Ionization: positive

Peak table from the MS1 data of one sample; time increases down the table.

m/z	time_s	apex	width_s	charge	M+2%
189.020	955	6.6e3	22	-	-
284.206	957	3.3e4	9	-	-
811.905	957	1.2e4	20	-	-
198.185	957	1.2e4	27	-	-
469.353	960	3.5e4	17	-	-
1146.752	960	2.4e4	72	-	-
381.035	960	2.3e4	23	-	-
224.185	960	1.5e4	13	-	-
189.017	960	8.8e3	75	-	-
376.042	962	2.9e4	215	-	-
199.029	962	9.1e3	58	-	-
610.305	962	5.9e3	46	-	-
811.400	964	2.1e4	80	-	-
541.280	964	1.3e4	47	-	-
812.418	964	8.6e3	15	-	-
172.133	966	8.5e3	16	-	-
342.104	968	1.2e4	12	-	-
189.015	968	7.6e3	14	-	-
249.206	970	1.7e4	25	-	-
223.542	970	9.2e3	18	-	-
540.946	973	3.7e4	80	-	-
1147.756	973	1.4e4	65	-	-
1104.705	973	1.4e4	31	-	-
359.742	973	1.1e4	25	-	-
540.593	973	8.4e3	36	-	-
1102.622	973	7.3e3	21	-	-
195.087	975	1.5e4	16	-	-
1119.647	975	1.0e4	108	-	-
810.954	975	6.6e3	60	-	-
1102.737	975	6.2e3	19	-	-
612.207	977	1.4e4	11	-	-
269.810	977	1.2e4	34	-	-
381.035	979	2.4e4	11	-	-
224.185	979	1.4e4	25	-	-
405.209	979	8.1e3	65	-	-
405.201	979	6.0e3	11	-	-
469.353	981	3.6e4	19	-	-
198.185	981	1.2e4	23	-	-
380.041	981	9.4e3	56	-	-
224.185	987	1.8e4	22	-	-
143.118	987	1.3e4	13	-	-
304.645	987	8.1e3	71	-	-
405.460	987	5.6e3	31	-	-
469.353	989	2.8e4	13	-	-
380.036	989	1.1e4	111	-	-
377.046	989	8.2e3	28	-	-
356.105	991	3.6e4	8	-	-
381.035	991	2.3e4	19	-	-
188.020	991	1.1e4	33	-	-
963.376	995	1.3e4	15	-	-
294.264	995	1.2e4	82	-	-
810.454	995	7.9e3	26	-	-
610.305	995	7.2e3	35	-	-
726.224	996	2.7e4	11	-	-
372.129	996	2.4e4	11	-	-
612.207	996	1.5e4	49	-	-
177.549	996	1.1e4	9	-	-
117.590	996	8.6e3	62	-	-
177.552	996	4.5e3	13	-	-
189.015	999	1.1e4	11	-	-
391.284	999	1.1e4	39	-	-
378.039	1001	3.2e4	180	-	-
249.206	1001	1.8e4	24	-	-
195.087	1001	1.6e4	30	-	-
142.097	1001	1.0e4	22	-	-
612.289	1001	7.2e3	10	-	-
405.447	1003	7.7e3	35	-	-
405.197	1005	1.2e4	49	-	-
609.236	1005	6.2e3	43	-	-
249.201	1005	5.7e3	20	-	-
610.260	1007	2.2e4	428	-	-
304.645	1007	7.5e3	22	-	-
469.353	1010	3.6e4	26	-	-
143.118	1010	1.4e4	26	-	-
172.133	1010	9.0e3	22	-	-
1147.753	1010	8.4e3	15	-	-
610.273	1013	1.8e4	63	-	-
117.590	1013	1.1e4	19	-	-
304.636	1013	1.0e4	22	-	-
249.206	1015	1.7e4	17	-	-
641.270	1015	1.2e4	21	-	-
610.295	1015	8.9e3	21	-	-
1102.620	1015	8.6e3	30	-	-
188.021	1015	6.7e3	14	-	-
376.042	1017	3.1e4	57	-	-
377.032	1017	1.1e4	67	-	-
198.185	1019	9.9e3	21	-	-
189.018	1022	1.2e4	45	-	-
309.997	1022	1.0e4	84	-	-
1101.735	1022	6.0e3	22	-	-
102.548	1024	2.6e4	8	-	-
102.549	1024	2.0e4	6	-	-
188.019	1027	1.7e4	129	-	-
117.589	1027	9.8e3	28	-	-
370.113	1029	3.3e4	5	-	-
142.097	1029	1.4e4	24	-	-
380.038	1029	1.1e4	29	-	-
450.160	1030	3.5e4	7	-	-
381.035	1030	2.4e4	33	-	-
236.186	1030	5.7e3	27	-	-
172.133	1032	6.7e3	16	-	-
233.048	1034	2.1e4	12	-	-
968.075	1034	1.5e4	9	-	-
143.118	1034	1.4e4	21	-	-
233.044	1034	1.4e4	10	-	-
1102.619	1034	7.8e3	45	-	-
817.130	1036	3.3e4	10	-	-
1034.444	1036	2.8e4	14	2	-
897.129	1036	2.7e4	10	-	-
555.053	1036	2.5e4	14	-	-
184.553	1036	2.1e4	9	-	-
449.055	1036	1.5e4	10	-	-
324.206	1036	1.3e4	26	-	-
233.045	1036	1.2e4	12	-	-
483.128	1036	1.1e4	19	-	-
834.181	1036	1.1e4	9	-	-
551.351	1038	2.5e4	9	-	-
249.206	1038	1.7e4	23	-	-
189.019	1038	8.0e3	14	-	-
195.087	1041	1.8e4	41	-	-
382.029	1041	1.7e4	54	-	-
308.000	1041	1.4e4	20	-	-
484.124	1043	2.6e4	9	-	-
188.021	1043	8.6e3	37	-	-
610.211	1045	1.3e4	13	-	-
610.305	1047	7.3e3	25	-	-
1120.644	1047	6.7e3	22	-	-
470.356	1049	2.0e4	32	-	-
224.185	1049	1.5e4	17	-	-
818.412	1051	1.7e4	175	-	-
566.198	1051	1.2e4	17	-	-
549.181	1054	2.4e4	15	-	-
641.270	1054	1.1e4	28	-	-
609.235	1054	9.8e3	48	-	-
420.138	1054	7.3e3	9	-	-
351.164	1056	2.2e4	9	-	-
351.158	1056	1.2e4	9	-	-
523.217	1060	2.9e4	6	-	-
195.065	1060	1.7e4	8	-	-
382.029	1060	1.6e4	19	-	-
730.254	1060	1.6e4	8	-	-
236.092	1062	2.2e4	8	-	-
304.641	1062	1.4e4	88	-	-
143.118	1062	1.4e4	37	-	-
451.055	1062	1.4e4	10	-	-
304.646	1062	6.3e3	39	-	-
236.114	1062	5.9e3	17	-	-
308.000	1063	1.2e4	55	-	-
117.590	1063	9.5e3	30	-	-
876.208	1066	8.1e3	9	-	-
195.087	1069	1.4e4	13	-	-
236.185	1069	7.8e3	13	-	-
1101.738	1069	6.1e3	30	-	-
834.908	1069	5.8e3	15	-	-
189.017	1071	9.5e3	44	-	-
391.284	1071	9.5e3	42	-	-
1146.752	1073	2.2e4	32	1	-
198.185	1073	1.0e4	21	-	-
172.133	1075	8.1e3	54	-	-
379.043	1075	7.0e3	21	-	-
531.170	1077	2.6e4	10	-	-
199.029	1077	1.1e4	52	-	-
834.405	1077	1.0e4	23	-	-
811.901	1077	8.9e3	32	-	-
405.208	1077	7.1e3	25	-	-
249.206	1079	1.8e4	32	-	-
195.087	1079	1.3e4	13	-	-
380.037	1082	1.1e4	37	-	-
405.197	1086	1.1e4	79	-	-
559.363	1086	6.9e3	13	-	-
540.946	1088	3.0e4	40	3	-
551.351	1088	2.3e4	19	-	-
249.206	1088	1.6e4	26	-	-
117.590	1088	8.1e3	26	-	-
1118.761	1088	7.1e3	12	-	-
810.452	1090	4.3e3	11	-	-
453.143	1092	2.7e4	10	-	-
404.151	1092	2.6e4	11	-	-
225.076	1092	2.1e4	9	-	-
344.126	1092	9.5e3	9	-	-
195.087	1092	9.0e3	9	-	-
386.041	1095	1.6e4	11	-	-
143.118	1099	1.4e4	28	-	-
405.447	1099	9.6e3	38	-	-
298.074	1100	3.2e4	7	-	-
223.538	1100	1.0e4	50	-	-
298.072	1102	1.4e4	7	-	-
355.094	1102	1.3e4	19	-	-
610.295	1102	1.1e4	64	-	-
339.099	1102	1.0e4	7	-	-
159.076	1105	3.3e4	8	-	-
1495.787	1105	2.2e4	121	-	-
159.076	1108	3.7e4	9	-	-
294.264	1108	9.4e3	43	-	-
381.035	1110	2.3e4	81	-	-
195.087	1110	1.6e4	17	-	-
143.118	1110	1.6e4	17	-	-
387.128	1112	1.8e4	10	-	-
224.185	1113	1.7e4	26	-	-
818.913	1113	1.4e4	65	-	-
188.016	1115	1.7e4	201	-	-
249.206	1115	1.5e4	12	-	-
513.129	1117	2.7e4	7	-	-
1119.646	1120	1.1e4	17	-	-
199.558	1122	2.4e4	8	-	-
382.029	1122	1.9e4	25	-	-
991.142	1122	1.1e4	8	-	-
574.024	1124	3.7e4	10	-	-
877.144	1124	2.9e4	8	-	-
877.174	1124	2.8e4	6	-	-
199.561	1124	2.0e4	10	-	-
974.117	1124	1.8e4	8	-	-
248.050	1124	1.1e4	10	-	-
1049.449	1126	2.1e4	11	2	-
479.064	1126	1.7e4	8	-	-
378.039	1128	3.5e4	75	-	-
198.185	1128	1.4e4	47	-	-
224.185	1128	1.3e4	9	-	-
501.060	1128	1.2e4	9	-	-
224.012	1132	8.8e3	32	-	-
143.118	1135	1.3e4	20	-	-
811.903	1135	1.3e4	21	-	-
641.270	1135	1.3e4	25	-	-
189.018	1135	1.0e4	82	-	-
223.531	1135	8.4e3	23	-	-
609.234	1135	7.6e3	31	-	-
369.117	1136	3.4e4	10	-	-
308.000	1138	1.2e4	18	-	-
379.043	1138	7.7e3	25	-	-
470.165	1140	2.8e4	9	-	-
487.192	1140	2.7e4	9	-	-
387.118	1140	7.3e3	19	-	-
328.085	1142	1.9e4	9	-	-
224.185	1142	1.8e4	14	-	-
249.206	1142	1.4e4	19	-	-
810.953	1142	7.7e3	19	-	-
332.169	1144	3.6e4	11	-	-
332.164	1144	3.0e4	9	-	-
332.175	1144	2.2e4	9	-	-
143.118	1144	1.6e4	11	-	-
142.097	1144	9.4e3	29	-	-
611.264	1144	7.1e3	13	-	-
235.173	1144	5.5e3	25	-	-
142.097	1146	1.3e4	24	-	-
117.590	1146	9.8e3	54	-	-
382.029	1149	1.6e4	23	-	-
1147.755	1149	1.5e4	29	-	-
380.037	1149	1.2e4	19	-	-
405.447	1149	5.2e3	9	-	-
381.035	1151	2.3e4	35	-	-
224.185	1151	2.1e4	27	-	-
559.362	1151	8.2e3	13	-	-
432.280	1153	3.2e4	8	-	-
249.206	1153	1.6e4	31	-	-
610.295	1153	1.1e4	13	-	-
189.019	1153	9.3e3	67	-	-
199.029	1153	9.1e3	13	-	-
1121.729	1155	1.4e4	22	-	-
1123.719	1155	6.9e3	17	-	-
225.075	1157	2.4e4	11	-	-
405.157	1157	2.4e4	7	-	-
373.128	1157	1.2e4	13	-	-
810.451	1157	7.2e3	38	-	-
195.087	1159	1.4e4	20	-	-
391.284	1159	8.2e3	11	-	-
811.876	1159	7.7e3	33	-	-
304.645	1159	6.6e3	78	-	-
188.021	1159	6.3e3	23	-	-
278.053	1162	3.7e4	7	-	-
404.144	1162	3.5e4	12	-	-
773.249	1162	3.2e4	8	-	-
387.128	1162	2.9e4	15	-	-
995.401	1162	2.1e4	10	-	-
790.238	1162	2.1e4	8	-	-
172.133	1164	7.1e3	23	-	-
309.997	1166	1.4e4	29	-	-
223.532	1166	1.3e4	37	-	-
1123.598	1166	7.6e3	38	-	-
304.642	1167	1.2e4	18	-	-
387.191	1169	3.3e4	11	-	-
188.020	1171	1.2e4	33	-	-
541.273	1171	9.2e3	18	-	-
207.158	1171	5.6e3	14	-	-
610.210	1173	1.2e4	26	-	-
977.385	1176	1.5e4	8	-	-
223.528	1176	1.1e4	27	-	-
610.305	1176	8.7e3	55	-	-
184.553	1178	2.2e4	8	-	-
143.118	1178	1.4e4	29	-	-
810.952	1178	6.3e3	14	-	-
551.351	1180	2.4e4	20	-	-
382.029	1180	1.8e4	34	-	-
322.091	1184	1.9e4	6	-	-
224.012	1184	1.3e4	52	-	-
195.088	1184	1.1e4	12	-	-
811.877	1184	7.3e3	29	-	-
379.043	1184	6.6e3	8	-	-
189.018	1184	5.9e3	13	-	-
188.016	1186	1.6e4	37	-	-
376.042	1188	3.5e4	265	-	-
322.092	1191	3.1e4	11	-	-
930.365	1191	1.8e4	11	-	-
249.206	1193	1.9e4	21	-	-
224.185	1193	1.2e4	15	-	-
188.021	1193	7.5e3	18	-	-
540.927	1193	6.6e3	19	-	-
1147.754	1197	1.5e4	40	-	-
1121.730	1197	1.3e4	44	-	-
556.085	1197	1.1e4	10	-	-
540.592	1199	7.3e3	16	-	-
1139.650	1201	1.2e4	61	-	-
469.340	1201	5.4e3	13	-	-
188.017	1204	1.6e4	29	-	-
195.087	1204	1.6e4	27	-	-
198.185	1204	9.5e3	48	-	-
540.946	1206	3.3e4	56	-	-
610.273	1206	1.9e4	147	-	-
726.359	1206	1.2e4	33	-	-
143.118	1208	1.6e4	27	-	-
117.590	1208	1.0e4	52	-	-
199.029	1208	9.6e3	49	-	-
224.185	1210	1.5e4	18	-	-
269.811	1210	1.2e4	20	-	-
405.447	1210	9.7e3	91	-	-
339.107	1212	2.4e4	11	-	-
382.029	1217	1.9e4	36	-	-
188.019	1217	1.4e4	27	-	-
810.452	1217	1.1e4	55	-	-
308.000	1220	1.5e4	20	-	-
641.269	1220	1.4e4	100	-	-
195.087	1220	1.2e4	24	-	-
189.018	1220	1.1e4	24	-	-
198.185	1220	8.8e3	17	-	-
1123.596	1222	6.5e3	26	-	-
117.590	1224	9.1e3	13	-	-
236.114	1224	8.8e3	17	-	-
223.529	1224	8.2e3	36	-	-
540.594	1224	6.8e3	23	-	-
772.250	1226	1.1e4	13	-	-
251.083	1228	2.6e4	11	-	-
818.913	1228	2.4e4	15	-	-
612.207	1228	2.0e4	31	-	-
772.227	1228	1.6e4	9	-	-
251.080	1228	1.6e4	9	-	-
381.035	1233	2.1e4	24	-	-
188.019	1233	1.6e4	58	-	-
198.185	1233	1.2e4	46	-	-
810.954	1233	8.3e3	17	-	-
378.017	1233	5.7e3	18	-	-
513.131	1235	2.7e4	10	-	-
470.356	1237	2.1e4	29	-	-
469.339	1237	6.5e3	29	-	-
405.208	1239	8.4e3	22	-	-
117.590	1241	9.8e3	54	-	-
304.636	1241	9.0e3	20	-	-
418.019	1244	1.6e4	9	-	-
195.087	1246	2.0e4	15	-	-
380.022	1246	1.8e4	154	-	-
188.016	1246	1.6e4	47	-	-
609.233	1246	6.2e3	29	-	-
1121.729	1248	1.3e4	23	-	-
304.645	1248	8.2e3	35	-	-
612.207	1250	1.4e4	46	-	-
380.037	1250	1.1e4	28	-	-
381.035	1252	2.4e4	9	-	-
1146.752	1252	2.3e4	32	-	-
811.902	1252	1.6e4	35	-	-
223.526	1252	1.1e4	13	-	-
810.451	1252	9.5e3	23	-	-
235.173	1252	6.6e3	45	-	-
224.185	1254	1.6e4	30	-	-
142.097	1254	1.1e4	46	-	-
812.420	1254	9.5e3	15	-	-
304.645	1254	6.3e3	37	-	-
294.264	1259	1.2e4	33	-	-
493.117	1259	1.2e4	17	-	-
381.035	1261	2.7e4	21	-	-
218.571	1261	1.5e4	7	-	-
218.575	1261	1.4e4	7	-	-
143.118	1261	1.3e4	16	-	-
811.878	1262	8.2e3	51	-	-
405.200	1262	7.9e3	50	-	-
1118.764	1262	6.8e3	33	-	-
1080.355	1264	3.6e4	6	-	-
249.206	1264	1.8e4	52	-	-
223.527	1264	1.0e4	16	-	-
573.192	1271	2.8e4	9	-	-
556.166	1271	2.7e4	9	-	-
143.118	1271	1.6e4	22	-	-
309.997	1271	1.1e4	157	-	-
359.749	1273	1.4e4	19	-	-
539.628	1273	1.3e4	19	-	-
391.283	1273	9.3e3	13	-	-
199.029	1273	8.0e3	29	-	-
269.813	1275	1.2e4	19	-	-
382.029	1278	1.7e4	30	-	-
117.590	1278	9.5e3	21	-	-
405.447	1278	7.9e3	25	-	-
267.236	1278	7.7e3	17	-	-
188.021	1280	5.3e3	13	-	-
